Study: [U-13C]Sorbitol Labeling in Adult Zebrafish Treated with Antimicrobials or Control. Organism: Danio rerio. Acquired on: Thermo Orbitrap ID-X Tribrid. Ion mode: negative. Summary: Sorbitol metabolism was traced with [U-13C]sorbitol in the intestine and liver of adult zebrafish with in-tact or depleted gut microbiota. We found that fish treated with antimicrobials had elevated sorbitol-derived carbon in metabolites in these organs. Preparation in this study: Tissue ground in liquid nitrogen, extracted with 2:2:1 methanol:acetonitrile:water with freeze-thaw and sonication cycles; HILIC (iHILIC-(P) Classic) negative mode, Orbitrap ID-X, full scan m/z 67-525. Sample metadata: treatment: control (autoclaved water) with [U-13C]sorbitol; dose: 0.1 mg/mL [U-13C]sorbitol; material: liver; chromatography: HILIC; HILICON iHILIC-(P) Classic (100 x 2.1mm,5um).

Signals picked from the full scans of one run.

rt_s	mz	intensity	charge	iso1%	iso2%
79	262.111	3.3e3	-	-	-
79	328.159	2.4e4	1	24	-
79	910.559	1.5e4	-	-	-
79	936.576	1.5e4	1	58	-
79	311.186	7.6e3	-	-	-
79	384.185	6.0e3	-	-	-
79	894.616	5.9e3	-	-	-
79	454.227	5.5e3	-	-	-
79	212.137	4.4e3	-	-	-
79	247.137	3.6e3	-	-	-
79	96.064	3.1e3	-	-	-
80	888.576	4.0e4	1	59	-
80	840.574	1.9e4	1	53	-
80	878.592	1.3e4	1	49	-
80	197.118	1.3e4	-	-	-
80	820.598	1.1e4	-	-	-
80	850.559	5.5e3	-	-	-
80	330.138	3.8e3	-	-	-
80	890.591	5.1e4	1	57	-
80	326.143	1.6e4	1	30	-
80	73.030	1.1e4	-	-	-
80	844.607	9.7e3	1	49	-
80	424.216	6.1e3	-	-	-
80	225.186	5.9e3	-	-	-
80	255.197	5.6e3	-	-	-
80	118.993	4.5e3	-	-	-
80	378.232	4.2e3	-	-	-
80	832.607	4.1e3	-	-	-
80	267.196	3.6e3	-	-	-
80	774.544	3.5e3	-	-	-
80	338.161	3.5e3	-	-	-
80	932.600	3.5e3	-	-	-
80	805.559	3.3e3	-	-	-
81	816.576	5.4e4	1	49	-
81	211.134	2.9e4	-	-	-
81	842.591	1.7e4	1	45	-
81	776.524	1.4e4	1	50	-
81	285.207	1.3e4	-	-	-
81	367.233	1.0e4	-	-	-
81	209.154	9.1e3	-	-	-
81	816.554	7.1e3	1	53	-
81	861.549	5.3e3	-	-	-
81	860.544	5.0e3	-	-	-
81	846.622	4.8e3	1	85	-
81	899.566	4.7e3	-	-	-
81	848.545	4.7e3	-	-	-
81	790.539	9.4e4	1	50	17
81	818.592	8.2e4	1	53	-
81	834.529	8.2e4	1	47	17
81	838.560	6.0e4	1	45	-
81	788.523	4.0e4	1	55	-
81	786.508	2.9e4	1	50	-
81	862.560	2.1e4	1	52	-
81	909.550	1.3e4	-	-	-
81	222.158	1.3e4	-	-	-
81	893.611	1.3e4	-	-	-
81	555.273	1.2e4	-	-	-
81	269.139	1.1e4	-	-	-
81	850.597	8.9e3	1	55	-
81	224.165	8.6e3	-	-	-
81	820.514	6.7e3	1	82	-
81	772.529	5.8e3	-	-	-
81	804.555	3.8e3	-	-	-
81	361.188	3.8e3	-	-	-
81	242.148	3.4e3	-	-	-
81	450.232	3.2e3	-	-	-
82	736.493	2.4e4	1	44	-
82	746.513	2.1e4	1	57	-
82	307.155	1.6e4	1	22	27
82	911.564	1.4e4	1	52	-
82	832.514	9.2e3	1	52	-
82	814.561	4.5e3	-	-	-
82	876.576	4.4e3	-	-	-
82	374.201	4.3e3	-	-	-
82	621.401	3.6e3	-	-	-
82	263.165	3.5e3	-	-	-
82	396.185	3.1e3	-	-	-
82	930.586	3.1e3	-	-	-
82	883.534	7.3e4	1	55	-
82	806.498	4.5e4	1	54	18
82	193.159	1.7e4	-	-	-
82	73.295	1.2e4	-	-	-
82	738.508	1.0e4	1	42	-
82	907.534	9.6e3	1	56	-
82	241.180	9.4e3	-	-	-
82	330.156	8.3e3	-	-	-
82	294.169	8.2e3	-	-	-
82	529.321	7.6e3	-	-	-
82	400.180	7.2e3	-	-	-
82	271.228	6.8e3	-	-	-
82	389.164	5.4e3	-	-	-
82	375.179	5.3e3	-	-	-
82	285.170	4.7e3	-	-	-
82	716.524	4.3e3	-	-	-
82	871.534	4.1e3	-	-	-
82	868.606	4.0e3	-	-	-
82	603.354	3.4e3	-	-	-
82	744.553	3.3e3	-	-	-
82	376.216	3.3e3	-	-	-
82	278.143	3.3e3	-	-	-
83	220.147	3.8e4	-	-	-
83	297.170	3.6e4	1	18	-
83	587.359	2.6e4	1	38	-
83	881.519	1.7e4	1	58	-
83	73.294	1.0e4	-	-	-
83	792.577	6.1e3	-	-	-
83	348.148	5.9e3	-	-	-
83	286.202	5.4e3	-	-	-
83	360.185	5.4e3	-	-	-
83	714.508	4.4e3	-	-	-
83	855.503	4.3e3	-	-	-
83	742.539	4.0e3	-	-	-
83	332.153	3.5e3	-	-	-
83	760.492	3.2e3	-	-	-
83	314.106	3.1e3	-	-	-
83	317.197	2.8e3	-	-	-
83	300.127	1.6e4	1	19	-
83	857.518	1.2e4	1	63	-
83	207.139	1.0e4	-	-	-
83	527.305	8.6e3	1	34	-
83	748.526	4.6e3	-	-	-
83	116.929	4.2e3	-	-	-
83	257.212	3.7e3	-	-	-
83	488.411	3.3e3	-	-	-
83	283.191	3.2e3	-	-	-
84	329.152	4.2e4	-	-	-
84	243.160	5.9e3	-	-	-
84	296.185	5.6e3	-	-	-
84	323.171	5.4e3	-	-	-
84	378.192	4.4e3	-	-	-
84	362.201	4.3e3	-	-	-
84	483.273	3.9e3	-	-	-
84	372.185	3.8e3	-	-	-
84	302.142	3.7e3	-	-	-
84	197.154	1.5e4	1	15	-
84	227.165	1.1e4	-	-	-
84	370.169	1.0e4	1	30	-
84	117.019	7.6e3	-	-	-
84	276.127	7.1e3	-	-	-
84	302.107	5.6e3	-	-	-
84	277.165	4.1e3	-	-	-
84	331.149	1.3e4	-	-	-
84	346.169	1.0e4	-	-	-
84	298.111	9.5e3	-	-	-
84	407.169	7.5e3	-	-	-
84	294.191	6.9e3	-	-	-
84	211.170	6.4e3	-	-	-
84	248.973	3.2e3	-	-	-
84	219.139	2.9e3	-	-	-
85	513.289	2.9e4	1	36	-
85	511.273	5.4e3	-	-	-
85	103.041	3.9e3	-	-	-
85	223.170	3.2e3	-	-	-
85	213.149	3.3e4	1	11	-
85	325.165	9.5e3	-	-	-
85	228.069	8.4e3	-	-	-
85	229.146	5.9e3	-	-	-
85	378.167	4.9e3	-	-	-
85	269.175	4.3e3	-	-	-
85	205.123	4.1e3	-	-	-
85	871.690	3.9e3	-	-	-
86	274.111	1.7e4	1	20	-
86	438.188	1.2e4	1	33	-
86	348.185	8.9e3	-	-	-
86	799.597	4.7e3	-	-	-
86	112.052	7.3e3	-	-	-
86	264.127	4.3e3	-	-	-
86	368.130	3.8e3	-	-	-
86	344.182	3.1e3	-	-	-
86	441.162	3.1e3	-	-	-
87	143.108	7.8e4	-	-	-
87	243.196	7.3e3	-	-	-
87	265.180	4.8e3	-	-	-
87	283.118	3.8e3	-	-	-
87	210.077	3.5e3	-	-	-
87	274.202	3.3e3	-	-	-
87	188.137	3.0e3	-	-	-
87	761.581	3.3e4	1	46	10
87	501.289	2.6e4	-	-	-
87	499.274	1.3e4	1	31	-
87	229.180	1.1e4	-	-	-
87	183.102	7.0e3	-	-	-
87	733.551	3.6e3	-	-	-
87	113.000	3.4e3	-	-	-
87	243.009	3.3e3	-	-	-
87	262.111	3.2e3	-	-	-
88	191.107	1.0e4	-	-	-
88	207.105	4.8e3	-	-	-
88	199.134	5.5e4	-	-	-
88	253.144	2.3e4	-	-	-
88	251.150	1.9e4	-	-	-
88	481.236	1.9e4	1	26	-
88	169.123	1.1e4	-	-	-
88	272.096	1.0e4	-	-	-
88	390.195	7.1e3	-	-	-
89	346.133	6.7e4	1	12	-
89	381.192	6.4e4	1	20	-
89	201.113	6.1e4	1	12	-
89	538.320	3.1e4	-	-	-
89	344.153	2.9e4	1	26	-
